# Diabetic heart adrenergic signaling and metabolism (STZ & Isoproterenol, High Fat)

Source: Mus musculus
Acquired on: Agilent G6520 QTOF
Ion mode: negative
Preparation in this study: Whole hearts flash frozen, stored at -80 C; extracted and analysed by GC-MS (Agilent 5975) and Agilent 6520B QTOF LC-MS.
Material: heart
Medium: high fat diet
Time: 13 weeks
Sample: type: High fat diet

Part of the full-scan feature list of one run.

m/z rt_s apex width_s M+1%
619.107 1331 1.3e3 6 -
700.094 1331 1.1e3 8 -
306.057 1332 2.4e3 6 -
639.084 1332 1.9e3 6 26
686.101 1332 1.2e3 12 -
322.011 1332 1.0e3 9 -
399.983 1332 8.5e2 8 -
513.975 1333 2.3e3 9 31
700.090 1333 1.1e3 9 -
321.049 1333 1.0e3 7 -
591.952 1333 9.9e2 10 -
156.937 1333 9.3e2 13 -
116.953 1335 1.4e3 14 -
938.973 1335 9.0e2 305 -
275.009 1337 1.2e3 6 -
280.226 1337 9.8e2 33 -
335.891 1339 8.8e2 22 -
665.051 1340 2.3e3 10 26
214.905 1340 1.6e3 14 -
332.018 1340 1.2e3 7 -
157.006 1342 9.5e2 6 -
330.904 1342 8.6e2 47 -
176.037 1344 8.4e2 47 -
386.973 1345 1.8e3 11 24
309.000 1345 1.4e3 9 -
259.912 1345 1.2e3 56 -
293.880 1345 8.6e2 19 -
579.009 1346 3.0e3 9 39
174.946 1346 1.7e3 54 -
386.976 1346 1.7e3 14 26
125.019 1346 1.1e3 9 -
337.884 1346 9.6e2 7 -
371.962 1348 3.6e3 12 -
380.978 1349 1.4e3 11 -
89.039 1349 8.9e2 7 -
293.986 1350 2.8e3 11 -
456.954 1350 2.7e3 11 24
129.014 1350 2.2e3 10 -
417.085 1350 1.4e3 13 -
147.024 1350 9.6e2 9 -
199.035 1350 8.9e2 9 -
300.007 1351 2.2e3 10 -
411.066 1351 1.3e3 9 30
179.022 1351 1.2e3 8 -
295.983 1351 1.2e3 8 -
280.225 1351 1.0e3 48 -
377.982 1352 3.8e3 11 -
134.030 1352 2.1e3 11 -
379.978 1352 2.0e3 10 -
196.028 1352 1.2e3 10 -
449.938 1352 9.5e2 14 -
450.933 1353 2.9e3 13 31
411.062 1353 1.7e3 8 24
620.000 1354 2.1e3 12 19
742.047 1355 2.4e3 10 31
116.956 1355 1.3e3 13 -
262.994 1358 1.1e3 8 -
116.952 1361 1.4e3 49 -
156.940 1361 1.2e3 23 -
184.977 1361 9.9e2 9 -
210.922 1362 2.1e3 35 -
287.902 1362 1.2e3 19 -
337.886 1362 1.2e3 28 -
364.875 1363 1.6e3 14 -
274.871 1365 1.5e3 58 -
314.896 1365 9.4e2 35 -
196.967 1368 1.6e3 8 -
260.908 1370 8.9e2 68 -
366.878 1372 1.1e3 24 -
116.955 1372 1.0e3 10 -
287.900 1374 1.7e3 26 -
168.983 1375 1.9e3 9 -
259.911 1384 1.4e3 75 -
338.881 1385 1.1e3 32 -
364.877 1386 1.9e3 88 -
234.913 1387 3.8e3 276 -
293.879 1390 1.2e3 46 -
366.873 1390 1.0e3 22 -
314.893 1391 9.8e2 44 -
396.851 1392 2.6e3 62 31
282.241 1394 8.6e2 118 -
176.036 1395 9.1e2 10 -
330.907 1397 9.9e2 10 -
330.850 1397 8.5e2 17 -
402.900 1398 1.3e3 9 -
168.975 1399 2.6e3 8 -
156.935 1399 1.8e3 8 -
150.963 1399 1.3e3 5 -
246.947 1399 9.7e2 8 -
402.975 1399 8.4e2 5 -
324.925 1400 2.4e3 10 -
78.955 1400 1.3e3 10 -
260.908 1403 9.0e2 33 -
713.147 1407 1.1e3 12 -
257.915 1409 1.7e3 98 -
256.226 1409 9.3e2 58 -
357.077 1410 9.9e2 27 -
280.226 1410 8.7e2 18 -
194.926 1414 1.6e3 8 -
138.934 1414 1.3e3 94 -
338.884 1414 1.0e3 38 -
116.951 1416 1.3e3 18 -
280.227 1420 9.5e2 15 -
418.096 1421 1.8e3 11 21
214.906 1422 2.3e3 277 -
314.896 1424 1.1e3 10 -
174.947 1425 1.9e3 79 -
352.849 1425 1.1e3 10 -
174.950 1427 1.6e3 10 -
156.939 1427 1.3e3 39 -
287.901 1427 1.3e3 48 -
314.891 1428 1.0e3 13 -
293.880 1430 1.1e3 51 -
828.970 1432 9.6e2 14 -
366.875 1434 9.8e2 44 -
1121.988 1435 8.9e2 399 -
311.895 1437 9.9e2 94 -
116.950 1439 1.5e3 25 -
176.038 1439 9.2e2 121 -
338.883 1440 1.4e3 49 -
330.901 1441 9.3e2 15 -
274.871 1444 1.5e3 43 -
398.996 1445 2.2e3 11 -
280.225 1445 8.4e2 26 -
116.954 1446 1.6e3 58 -
314.889 1446 8.4e2 8 -
260.910 1448 1.0e3 28 -
357.075 1449 1.5e3 20 -
294.878 1449 1.0e3 107 -
474.827 1450 1.9e3 22 40
456.815 1450 1.1e3 20 41
938.969 1450 9.0e2 78 -
483.963 1450 8.4e2 13 -
503.982 1451 2.8e3 12 -
272.873 1451 2.4e3 63 -
469.966 1451 1.3e3 9 -
395.854 1451 9.2e2 87 -
372.957 1451 8.7e2 21 -
396.851 1452 3.4e3 176 41
306.065 1452 3.2e3 132 -
368.987 1452 2.1e3 10 -
534.790 1452 1.4e3 15 43
581.956 1452 1.2e3 11 -
485.958 1452 1.1e3 12 -
158.918 1452 1.1e3 11 -
529.975 1452 9.3e2 10 -
525.962 1452 8.7e2 12 -
262.995 1453 3.9e3 18 -
346.043 1453 1.6e3 16 -
535.068 1453 1.2e3 29 -
407.996 1453 1.0e3 13 -
463.960 1454 2.6e3 14 -
194.903 1456 2.7e3 10 -
194.897 1459 2.0e3 10 -
332.845 1459 9.6e2 15 -
338.977 1460 2.6e3 13 -
318.872 1460 8.7e2 15 -
344.996 1461 2.0e3 10 -
314.894 1461 8.7e2 14 -
335.891 1462 1.3e3 6 -
293.880 1462 1.0e3 21 -
122.963 1465 1.6e3 28 -
330.902 1465 8.5e2 7 -
198.946 1469 2.5e3 277 -
280.227 1472 8.7e2 15 -
311.895 1478 9.0e2 45 -
338.882 1482 1.6e3 14 -
314.895 1485 9.8e2 43 -
310.891 1488 2.3e3 237 -
350.848 1490 9.8e2 63 -
293.880 1491 1.7e3 19 -
370.854 1491 1.3e3 23 -
329.475 1491 1.1e3 14 -
78.955 1491 9.1e2 16 -
172.517 1492 2.5e3 13 -
116.954 1492 1.6e3 30 -
338.479 1493 2.8e3 13 -
500.006 1493 2.7e3 12 24
382.088 1493 2.1e3 14 22
599.993 1493 1.4e3 12 -
312.490 1493 1.3e3 12 -
506.012 1493 1.0e3 13 -
251.498 1493 9.9e2 9 -
134.041 1494 4.3e3 13 -
522.016 1494 4.3e3 11 28
346.043 1494 2.8e3 14 -
299.491 1494 2.0e3 15 -
266.080 1494 1.4e3 14 -
677.968 1494 1.1e3 13 -
377.468 1494 8.8e2 12 -
562.009 1494 8.5e2 10 -
114.999 1494 8.5e2 12 -
290.486 1495 3.8e3 14 29
269.509 1495 2.3e3 12 -
274.871 1495 1.6e3 159 -
581.977 1495 1.5e3 13 35
347.033 1495 1.3e3 7 -
250.047 1495 8.9e2 14 -
231.023 1496 4.9e3 12 30
206.059 1496 1.7e3 15 -
338.974 1497 1.4e3 7 39
352.845 1497 1.3e3 33 -
370.857 1497 9.4e2 73 -
138.934 1501 1.1e3 174 -
603.940 1503 1.0e3 22 -
318.876 1504 8.4e2 41 -
256.226 1505 9.6e2 32 -
366.875 1506 1.1e3 58 -
1040.008 1507 8.4e2 166 -
311.895 1508 9.7e2 23 -
330.901 1511 9.3e2 28 -
155.940 1512 1.4e3 194 -
314.899 1512 9.3e2 5 -
397.854 1516 9.5e2 17 -
174.947 1518 2.1e3 186 -
330.907 1519 9.3e2 9 -
260.908 1520 1.1e3 25 -
440.857 1521 1.1e3 67 -
311.900 1525 1.0e3 6 -
332.849 1527 8.6e2 9 -
194.898 1528 2.1e3 10 -
194.927 1528 1.6e3 28 -
318.872 1528 8.6e2 61 -
335.890 1529 1.6e3 228 -
233.033 1529 9.0e2 10 -
311.898 1532 1.1e3 14 -
558.047 1540 8.8e2 117 -
426.008 1540 8.5e2 52 -
156.939 1546 1.6e3 134 -
395.853 1546 1.0e3 86 -
350.847 1547 9.4e2 79 -
122.963 1548 1.6e3 70 -
397.851 1549 1.2e3 74 -
259.911 1550 1.9e3 111 -
116.954 1552 1.7e3 72 -
440.858 1552 1.3e3 65 -
176.919 1554 8.5e2 11 -
174.946 1555 1.8e3 7 -
337.887 1556 1.7e3 214 -
230.907 1558 8.9e2 129 -
173.950 1561 2.2e3 252 -
314.892 1561 1.1e3 33 -
257.915 1563 2.1e3 213 -
474.826 1564 1.3e3 73 40
338.884 1564 1.3e3 122 -
330.904 1565 9.6e2 17 -
194.897 1566 1.5e3 16 -
311.895 1569 1.1e3 53 -
956.214 1570 9.3e2 12 -
314.893 1571 1.2e3 33 -
366.876 1571 1.1e3 39 -
380.893 1571 9.7e2 36 -
259.912 1572 1.6e3 88 -
398.850 1572 8.7e2 30 -
260.910 1573 1.2e3 61 -
442.852 1573 9.2e2 44 -
312.895 1575 2.5e3 267 -
332.845 1577 8.8e2 11 -
116.955 1578 1.6e3 41 -
294.878 1578 9.3e2 30 -
347.030 1581 9.5e2 37 -
276.922 1581 8.7e2 15 -
196.896 1582 1.9e3 141 -
136.930 1583 3.8e3 304 -
505.972 1583 2.1e3 28 -
744.062 1584 9.7e2 10 -
397.854 1584 8.5e2 14 -
275.096 1585 8.6e2 104 -
330.901 1586 1.3e3 7 -
134.041 1588 1.2e3 10 -
485.966 1588 9.4e2 6 -
447.988 1589 3.9e3 11 17
332.848 1590 9.6e2 41 -
191.012 1591 9.5e2 19 -
463.963 1591 9.3e2 13 -
134.888 1592 8.8e2 35 -
194.905 1594 2.8e3 8 -
432.249 1595 1.7e3 19 -
210.922 1596 3.0e3 127 -
473.268 1596 1.1e3 27 -
592.304 1596 9.4e2 7 -
591.305 1596 8.9e2 8 -
310.891 1597 2.0e3 28 -
156.938 1597 1.1e3 7 -
475.280 1597 9.0e2 12 -
268.891 1598 1.1e3 27 -
503.263 1598 1.1e3 44 -
828.970 1599 1.3e3 16 -
260.908 1599 1.1e3 26 -
661.346 1599 9.7e2 32 -
637.324 1599 9.4e2 11 -
233.915 1600 4.1e3 130 -
635.334 1600 1.1e3 13 -
338.882 1600 9.7e2 34 -
711.333 1600 9.6e2 23 -
737.340 1600 9.4e2 10 -
287.902 1601 1.6e3 128 -
607.359 1601 1.5e3 26 -
617.327 1601 1.3e3 25 -
475.285 1601 1.1e3 8 -
529.273 1601 9.7e2 9 -
619.322 1601 8.7e2 20 -
288.899 1602 3.9e3 131 -
673.348 1602 1.3e3 20 -
701.359 1602 1.2e3 17 -
459.290 1602 1.2e3 14 -
434.281 1602 1.1e3 25 -
898.273 1602 9.3e2 9 -
675.338 1602 9.3e2 20 -
711.341 1602 8.4e2 8 -
416.255 1603 1.3e3 42 -
156.939 1603 1.2e3 26 -
643.337 1603 1.2e3 25 -
753.356 1603 1.1e3 19 60
390.238 1603 9.6e2 45 -
435.262 1603 9.3e2 12 -
191.014 1603 9.2e2 9 -
699.358 1604 1.9e3 17 -
727.345 1604 1.0e3 24 -
366.874 1604 9.4e2 19 -
700.352 1604 9.2e2 9 -
791.375 1604 8.9e2 24 -
487.268 1605 2.0e3 52 -
461.263 1605 1.8e3 24 -
581.347 1605 1.6e3 27 -
447.262 1605 1.4e3 42 -
1112.956 1605 1.1e3 116 -
501.252 1605 1.0e3 33 -
330.906 1605 8.6e2 18 -
435.269 1606 9.9e2 12 -
755.375 1606 8.6e2 16 -
601.304 1607 1.5e3 9 53
475.280 1607 9.3e2 16 -
735.349 1607 8.6e2 13 -
433.281 1608 3.3e3 35 -
407.266 1608 1.9e3 54 31
697.326 1608 1.1e3 21 -
449.275 1609 1.6e3 47 -
671.321 1609 8.4e2 11 -
489.265 1610 1.6e3 26 40
459.292 1610 1.2e3 18 -
309.089 1610 1.1e3 14 -
157.116 1611 2.0e3 10 -
383.055 1613 8.8e2 10 -
565.256 1614 4.2e3 13 36
563.098 1614 1.6e3 8 -
679.198 1614 1.6e3 7 -
681.199 1614 1.1e3 6 -
393.018 1614 1.1e3 10 -
428.995 1614 9.4e2 10 -
488.266 1614 8.9e2 19 -
447.002 1614 8.8e2 11 -
247.033 1614 8.8e2 30 -
402.999 1615 1.2e3 13 -
314.891 1615 9.1e2 10 -
509.112 1615 8.4e2 8 -
479.281 1616 1.2e3 19 -
563.241 1616 1.1e3 14 -
399.039 1617 2.8e3 16 32
591.278 1618 3.3e3 12 41
171.130 1618 2.5e3 15 -
280.973 1618 1.1e3 17 -
611.297 1619 2.0e3 11 39
699.367 1619 9.2e2 12 -
434.275 1620 9.3e2 12 -
335.176 1620 9.2e2 8 -
345.056 1621 2.5e3 8 -
330.969 1621 1.8e3 10 -
466.116 1622 1.3e3 7 -
330.902 1622 1.0e3 25 -
489.272 1623 1.1e3 10 -
444.960 1623 1.1e3 14 -
380.964 1624 2.8e3 8 -
345.099 1624 2.0e3 8 -
673.346 1624 9.3e2 18 -
430.960 1626 3.2e3 8 -
494.956 1626 1.6e3 8 -
667.304 1626 1.2e3 17 -
174.051 1626 8.5e2 69 -
617.294 1627 1.5e3 7 -
124.001 1627 8.7e2 20 -
423.030 1628 1.1e3 14 -
480.956 1629 1.9e3 8 -
544.949 1629 1.4e3 8 -
469.930 1629 8.8e2 80 -
984.227 1629 8.5e2 16 -
199.162 1630 1.4e3 10 -
503.392 1631 9.5e2 27 39
530.949 1632 1.0e3 10 -
325.016 1632 9.5e2 10 -
213.176 1632 9.0e2 8 -
579.062 1634 1.3e3 9 -
565.044 1634 9.3e2 25 -
639.331 1635 1.2e3 13 -
353.189 1635 1.2e3 10 -
385.049 1635 9.3e2 11 -
247.033 1635 9.0e2 9 -
227.192 1636 3.5e3 11 17
467.114 1636 2.0e3 18 -
297.140 1636 1.2e3 11 -
